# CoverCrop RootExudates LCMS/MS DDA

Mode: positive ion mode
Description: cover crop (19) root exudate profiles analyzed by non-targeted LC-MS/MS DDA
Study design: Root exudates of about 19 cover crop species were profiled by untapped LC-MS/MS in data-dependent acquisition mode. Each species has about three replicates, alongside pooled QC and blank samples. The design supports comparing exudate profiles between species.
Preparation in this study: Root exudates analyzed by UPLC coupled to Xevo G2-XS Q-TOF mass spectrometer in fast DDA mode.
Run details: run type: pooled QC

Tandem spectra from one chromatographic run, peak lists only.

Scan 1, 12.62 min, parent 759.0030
strong (>30%): 759.011
medium (5-30%): 747.575 742.477 731.354 685.389 643.403 633.147 587.353 568.694 547.344 497.364 277.185 271.214 253.813 117.093
weak (<5%): 730.964 668.845 395.319 323.252 272.064 266.855 221.138

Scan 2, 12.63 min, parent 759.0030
strong (>30%): 759.009
weak (<5%): 744.833 743.807 730.458 723.227 715.570 643.688 588.580 537.908 479.110 468.861 462.348 458.228 353.215 292.215 279.232 233.176 219.165 213.159 177.117 145.093 131.073

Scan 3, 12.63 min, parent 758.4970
strong (>30%): 758.503
medium (5-30%): 221.191
weak (<5%): 740.714 730.547 677.474 674.418 674.354 639.362 612.885 561.396 507.432 393.244 387.253 380.231 323.903 267.104 266.189 232.151 175.135 147.099 118.098 107.962

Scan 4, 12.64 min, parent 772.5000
strong (>30%): 772.490
medium (5-30%): 770.827 755.567 755.349 718.373 688.987 641.816 601.509 528.433 521.843 488.075 447.208 409.248 409.046 335.261 271.262 265.169 221.082 154.978 141.070 117.094 103.073

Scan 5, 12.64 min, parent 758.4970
strong (>30%): 758.490
medium (5-30%): 608.921 581.450
weak (<5%): 744.628 737.123 722.492 700.751 692.992 676.966 634.171 631.252 579.390 570.347 541.083 538.502 479.515 426.304 306.182 297.812 297.222 275.209 117.097

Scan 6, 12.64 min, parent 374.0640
strong (>30%): 356.068 269.011 269.000 268.017 268.001 267.005
medium (5-30%): 358.279 357.082 341.038 331.272 330.249 326.971 319.130 295.296 287.855 284.043 274.199 270.002 251.971 248.134 147.124 74.050

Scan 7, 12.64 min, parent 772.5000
strong (>30%): 772.497
medium (5-30%): 759.220 757.097 755.688 751.496 737.504 732.575 732.452 720.142 686.964 673.460 572.252 563.684 484.318 349.241 249.174 195.013 183.209 168.069 133.091
weak (<5%): 241.118 199.126

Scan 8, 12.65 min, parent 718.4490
strong (>30%): 718.457
medium (5-30%): 700.103 682.596 655.443 650.455 638.485 635.141 633.201 633.163 577.531 558.423 533.382 512.314 496.004 488.362 429.852 349.182 276.240 270.053 224.171 208.885 167.123

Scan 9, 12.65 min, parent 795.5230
strong (>30%): 787.884 787.539 782.992 767.002 754.989 737.393 736.501 732.521 722.475 695.877 676.448 665.078 661.949 590.791 568.574 494.797 465.313 402.746 338.216 241.171 189.059 67.015

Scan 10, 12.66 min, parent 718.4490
strong (>30%): 718.439 713.205 621.700 577.511
medium (5-30%): 712.126 700.480 685.442 678.277 674.418 673.481 637.081 636.926 634.169 633.147 576.514 542.945 486.014 263.185 238.194 214.138 209.082 133.090

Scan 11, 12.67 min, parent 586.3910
strong (>30%): 569.468 545.358 539.346 519.269 503.221 491.035 453.365 438.818 438.399 429.301 421.329 406.283 387.256 372.252 348.087 339.854 324.186 305.215 301.073 244.138 215.164 157.093

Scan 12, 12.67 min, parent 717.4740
strong (>30%): 690.440 633.154 577.540 504.847 376.343 233.185
medium (5-30%): 710.374 703.994 679.614 679.523 659.522 635.981 616.998 607.261 577.516 524.275 506.274 504.301 399.310 393.227 318.208 317.223

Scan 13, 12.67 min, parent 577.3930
strong (>30%): 577.398
medium (5-30%): 560.360 542.407 538.264 536.326 536.308 533.419 531.359 361.894 297.169 283.052 280.248 248.100 168.106
weak (<5%): 537.353 533.386 384.368 370.334 352.288 309.196 265.130 114.092

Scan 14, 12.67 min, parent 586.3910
strong (>30%): 568.460 552.400 546.271 504.337 498.209 491.305 489.364 444.303 429.267 386.989 362.978 330.183 316.090 274.143 257.100 215.166 207.175 168.142 168.072 155.103 134.096 117.096

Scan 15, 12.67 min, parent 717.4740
strong (>30%): 671.234 659.457 633.332 607.937 577.528 577.509 544.408 515.996 514.323 455.124 446.223 245.152 133.087
medium (5-30%): 692.453 681.461 659.476 636.417 558.406 518.420 396.666 388.721 381.242

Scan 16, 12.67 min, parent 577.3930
strong (>30%): 559.394 551.316 541.447 536.229 531.381 500.356 477.196 445.284 416.192 355.077 351.180 319.241 307.146 301.081 301.067 299.190 244.128 219.158 115.083 97.100 96.924 95.054

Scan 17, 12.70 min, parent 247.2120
strong (>30%): 124.093 124.085
medium (5-30%): 206.180 165.118 149.132 148.089 125.098 125.091 124.078 109.104 107.083 107.061 95.078 93.070 83.059 80.055 79.054

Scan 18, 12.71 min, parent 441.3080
strong (>30%): 424.324 401.305 401.203 383.330 343.225 339.184 317.253 289.189 275.109 233.191 211.148 191.064 177.118 161.133 160.039 159.124 153.036 139.909 133.100 123.124 108.097
medium (5-30%): 111.039

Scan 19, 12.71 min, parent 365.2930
strong (>30%): 295.251 239.188 225.177 211.150 185.135 183.125 171.126 159.127 159.114 157.106 157.099 145.100 119.087 105.067
medium (5-30%): 271.243 267.212 254.245 183.115 173.140 158.114 133.110 121.102

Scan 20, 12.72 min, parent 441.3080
strong (>30%): 401.283 400.330 393.946 359.147 341.061 332.025 317.046 287.242 287.142 273.224 259.198 247.213 191.179 162.099 153.091 133.105 132.081 111.050 95.093
medium (5-30%): 308.102 279.072 139.923

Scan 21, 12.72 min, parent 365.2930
strong (>30%): 365.297 211.148 171.121 159.117 157.099 145.103
medium (5-30%): 347.153 323.270 271.247 253.196 251.092 239.180 213.180 198.018 197.132 192.086 159.105 158.106 147.126 143.086 141.035 137.137

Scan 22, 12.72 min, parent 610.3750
strong (>30%): 610.383 591.384 574.410 569.426 543.347 473.966 458.317 436.331 354.339 268.187
medium (5-30%): 551.382 525.289 512.079 488.727 486.894 450.416 357.208 325.064 256.265 222.088 183.042 86.104

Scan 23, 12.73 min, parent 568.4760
strong (>30%): 534.978 533.634 527.393 527.370 507.227 504.181 480.219 420.139 380.807 350.292 340.246 298.211 267.870 247.128 231.060 210.159 197.196 177.113 170.021 133.093 124.076

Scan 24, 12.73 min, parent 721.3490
strong (>30%): 704.432 703.996 698.786 663.304 658.506 607.331 594.439 591.301 563.357 493.273 471.174 464.859 454.110 453.116 452.270 436.060 432.247 423.318 360.096 357.076 238.187 140.068

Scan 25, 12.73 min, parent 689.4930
strong (>30%): 550.490 549.487
medium (5-30%): 651.447 644.355 575.342 487.221 483.270 461.287 457.287 421.250 417.031 374.313 340.850 280.165 252.987 236.121 223.135 201.129 165.103 135.115 103.038 59.051

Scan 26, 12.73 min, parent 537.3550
strong (>30%): 520.477 497.282 496.334 428.374 332.319 155.075 153.092 149.027 89.066
medium (5-30%): 499.363 497.336 479.323 415.814 413.810 413.326 397.354 371.199 288.897 287.141 269.222 243.724 87.043

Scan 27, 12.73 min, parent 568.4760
strong (>30%): 551.446 524.381 514.687 487.421 485.417 468.376 458.779 451.822 376.361 376.202 337.040 332.102 324.750 316.161 312.222 210.163 210.152 177.165 147.117 142.089 111.050 106.064

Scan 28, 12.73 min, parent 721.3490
strong (>30%): 721.351
medium (5-30%): 703.506 703.402 692.983 647.190 575.179 543.258 505.347 466.258 461.293 453.118 387.184 307.276 300.018 238.190 229.052 229.042 133.095
weak (<5%): 450.299 271.242 117.093 108.086

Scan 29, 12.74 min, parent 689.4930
strong (>30%): 689.501 603.405 549.501
medium (5-30%): 676.488 626.080 625.894 582.513 550.492 550.463 549.467 528.112 518.400 415.317 382.339 359.075 290.987 263.123 250.140 244.168 172.114 151.149 124.023

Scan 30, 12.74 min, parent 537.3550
strong (>30%): 497.289 497.276 496.344 491.307 449.368 435.231 423.842 297.293 297.273 291.118 177.112
medium (5-30%): 520.467 481.070 297.216 234.061 232.132 224.129 185.015 179.066 102.063 91.054

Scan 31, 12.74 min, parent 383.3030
strong (>30%): 366.241 365.318 313.205 283.241 230.143 229.152 227.181 211.144 207.098 175.110 161.131 157.110 157.100 147.116 145.102 136.048 117.067 109.105 105.070 95.087 81.074 79.059

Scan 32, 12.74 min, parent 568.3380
strong (>30%): 548.387 547.347 540.005 528.289 527.295 508.418 487.324 454.289 438.316 319.863 288.117 270.912 257.078 232.221 219.174 215.128 210.154 205.150 203.030 189.056 93.013 89.067

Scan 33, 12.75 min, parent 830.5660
strong (>30%): 830.566 797.005 796.511 429.095 281.058
medium (5-30%): 809.359 787.464 786.503 774.526 769.437 766.849 550.915 503.108 488.237 483.380 435.225 415.030 414.275 413.274 413.044 231.229 133.076

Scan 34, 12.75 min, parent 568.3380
strong (>30%): 475.380 392.225 133.085
medium (5-30%): 527.341 524.443 507.942 443.322 443.309 438.053 421.324 407.098 379.075 327.195 307.878 271.195 247.153 215.040 177.107 159.110 107.082 89.058 87.041

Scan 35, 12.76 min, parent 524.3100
strong (>30%): 515.412 515.385 445.259 445.040 434.447 402.369 377.310 340.039 314.315 296.228 243.045 239.116 238.181 184.098 139.079 131.092 128.070 110.099 109.099

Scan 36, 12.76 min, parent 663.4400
strong (>30%): 663.436
medium (5-30%): 646.202 631.344 626.401 623.277 621.059 608.417 607.397 605.456 593.324 556.363 523.471 504.338 486.387 477.845 450.149 425.143 336.150 211.163 174.136 133.082 96.083

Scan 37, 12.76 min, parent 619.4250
strong (>30%): 602.484 602.454 595.440 575.368 521.267 519.431 398.170 392.258 118.098 117.089 108.093
medium (5-30%): 601.528 601.330 578.429 536.262 472.356 428.408 409.053 229.184 208.053 99.080 87.040

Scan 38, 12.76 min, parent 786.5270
strong (>30%): 779.018 769.567 767.177 753.970 752.992 752.467 740.609 711.499 644.335 601.366 486.248 432.151 403.161 397.311 397.291 314.133 234.823 124.078 99.083 85.074
medium (5-30%): 434.129 347.298

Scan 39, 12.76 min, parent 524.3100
strong (>30%): 521.194 506.333 506.313 484.299 483.339 483.318 482.982 464.412 443.238 442.933 427.258 409.205 393.225 309.142 270.257 247.158 240.143 238.175 231.085 196.131 139.127 131.083

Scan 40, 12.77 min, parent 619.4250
strong (>30%): 609.038 480.014 415.284
medium (5-30%): 592.843 591.710 562.438 561.401 545.359 537.967 515.421 444.878 443.305 419.970 363.225 349.289 349.263 339.073 334.240 303.871 112.052 108.086 80.948

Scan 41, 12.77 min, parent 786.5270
strong (>30%): 753.485 752.486 397.295
medium (5-30%): 769.509 673.423 669.846 665.979 639.419 549.793 548.365 533.430 531.476 515.253 485.312 483.326 415.289 403.299 396.293 280.197 279.232 227.133
weak (<5%): 339.068

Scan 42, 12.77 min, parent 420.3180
strong (>30%): 381.314 379.314 376.266 358.336 339.134 321.150 311.118 281.107 218.965 203.042 179.120 172.144 171.015 155.179 137.137 137.127 122.945 121.102 109.102 95.095 79.054

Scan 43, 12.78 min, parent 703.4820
strong (>30%): 686.462 677.610 658.433 605.469 563.511 520.524 512.405 496.264 479.332 425.403 384.216 296.251 256.829 254.831 233.172 224.228 222.142 207.076 199.130 184.078 117.094 97.068

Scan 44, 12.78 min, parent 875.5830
strong (>30%): 875.577
medium (5-30%): 818.435 803.982 759.475 709.955 636.392 577.541
weak (<5%): 860.194 846.527 812.880 757.481 753.480 752.481 708.447 706.565 703.591 680.777 590.741 443.313 346.297 345.031 269.704

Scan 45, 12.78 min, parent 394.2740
strong (>30%): 254.887 202.099 199.156 151.025 150.026 149.023 89.063
medium (5-30%): 355.074 344.341 282.181 249.184 234.186 233.228 149.017 145.099 133.085 124.091 93.034

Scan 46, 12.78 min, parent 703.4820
strong (>30%): 666.498 622.957 566.376 563.513 563.493 497.382 448.264 446.895 374.315 367.204 265.177 214.160 199.153 177.111 161.121
medium (5-30%): 689.190 661.164 645.094 611.047 178.170 171.106 133.085

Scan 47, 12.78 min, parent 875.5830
strong (>30%): 875.581
medium (5-30%): 702.430
weak (<5%): 858.686 835.763 814.498 793.000 791.444 771.956 753.999 748.465 742.318 721.464 698.501 689.390 649.353 631.445 580.354 449.238 413.264 403.296 397.227 300.167

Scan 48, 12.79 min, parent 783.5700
strong (>30%): 413.265 393.312 393.295
medium (5-30%): 414.262 394.298
weak (<5%): 753.481 753.007 708.466 703.357 561.375 346.288 268.855 236.159 223.109 215.141 150.030

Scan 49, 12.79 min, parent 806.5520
strong (>30%): 806.556 416.277 415.278 414.270
medium (5-30%): 785.486 741.929 720.512 693.394 416.297 415.261 413.278 413.259 267.168 215.141
weak (<5%): 689.945 679.477 679.456 564.445 550.444 422.160 238.180 223.146

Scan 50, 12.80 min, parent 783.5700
strong (>30%): 393.298
medium (5-30%): 414.270 413.277 413.261 394.300 102.073
weak (<5%): 781.634 709.480 676.477 675.403 648.329 628.254 604.701 573.407 560.413 529.376 503.311 481.426 448.303 443.259 227.128 61.973

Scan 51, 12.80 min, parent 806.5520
strong (>30%): 416.278 415.268 414.270 413.266
medium (5-30%): 689.032 687.566 633.471 627.154 588.384 449.105 445.287 416.222 415.418 415.227 382.999 298.158 223.140 175.128 172.110 133.095 115.072 101.100

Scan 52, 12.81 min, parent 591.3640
strong (>30%): 580.437 552.389 549.467 495.302 477.312 465.321 438.250 422.268 421.327 389.268 375.241 339.087 291.158 265.140 254.125 250.142 177.140 176.136 149.065
medium (5-30%): 518.399 298.283 105.029

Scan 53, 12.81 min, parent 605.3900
strong (>30%): 567.485 565.435 491.085 487.344 475.333 422.440 349.169 278.177 234.166 95.093
medium (5-30%): 588.436 520.313 476.330 475.367 437.225 437.213 370.222 307.241 280.198 245.081 138.094 133.085

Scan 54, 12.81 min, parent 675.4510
strong (>30%): 666.522 660.418 658.265 642.421 639.662 595.354 593.495 585.383 576.313 561.049 538.337 436.831 292.240 275.185 221.140 210.118 209.109 207.065 188.101 166.082 144.073 59.053

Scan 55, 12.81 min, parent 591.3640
strong (>30%): 551.369 251.145
medium (5-30%): 556.418 555.331 503.078 475.131 449.054 448.313 413.250 393.334 381.210 369.284 364.270 355.044 350.220 324.026 273.189 244.190 180.185 133.088 123.050 89.060

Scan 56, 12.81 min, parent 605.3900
strong (>30%): 475.350 453.372 437.340 437.226 313.284 262.095 261.115 236.967 206.136 187.114 180.071
medium (5-30%): 587.425 571.163 559.428 542.268 505.310 477.030 447.297 352.224 299.251 271.100 229.077

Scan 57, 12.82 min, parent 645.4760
strong (>30%): 637.913 637.527 633.406 628.652 622.364 609.538 603.504 588.375 562.364 562.318 539.760 519.273 517.274 478.357 475.193 463.319 307.224 244.094 229.171 226.122 177.117 147.095

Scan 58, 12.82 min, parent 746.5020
strong (>30%): 728.456 717.937 717.181 702.530 700.513 687.508 664.440 606.375 563.372 546.691 545.492 518.231 481.483 463.212 399.250 385.313 302.175 231.098 203.038
medium (5-30%): 738.888 650.877 507.205

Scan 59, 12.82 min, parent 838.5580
strong (>30%): 838.556
medium (5-30%): 821.897 821.533 816.194 795.931 784.965 764.381 726.593 664.457 580.113 536.027 449.402 360.145 242.160 177.118 107.967
weak (<5%): 708.980 708.471 679.466 595.466 415.237 300.082

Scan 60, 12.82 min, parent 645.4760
strong (>30%): 592.472 484.965 440.330 313.293 307.195 193.099 89.060 59.053
medium (5-30%): 627.481 561.355 474.358 437.787 311.081 309.150 259.164 244.934 211.119 210.147 177.112 175.131 117.096 110.112

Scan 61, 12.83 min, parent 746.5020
strong (>30%): 699.423 659.401 650.014 543.727 453.280 314.172 221.144 183.068
medium (5-30%): 723.857 711.341 705.375 689.599 683.432 678.209 664.418 581.420 507.286 491.307 467.408 299.221 221.134 196.007

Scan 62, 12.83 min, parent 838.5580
strong (>30%): 838.560
medium (5-30%): 815.523 686.449 595.182 575.318 312.258 269.206 160.046 137.100
weak (<5%): 834.292 820.607 816.195 810.046 807.438 797.951 665.458 664.454 651.405 642.925 642.419 543.176 159.119

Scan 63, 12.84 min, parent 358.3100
strong (>30%): 341.116 315.068 233.022 232.126 231.135 226.197 221.199 207.094 166.129 145.101 121.031 116.057
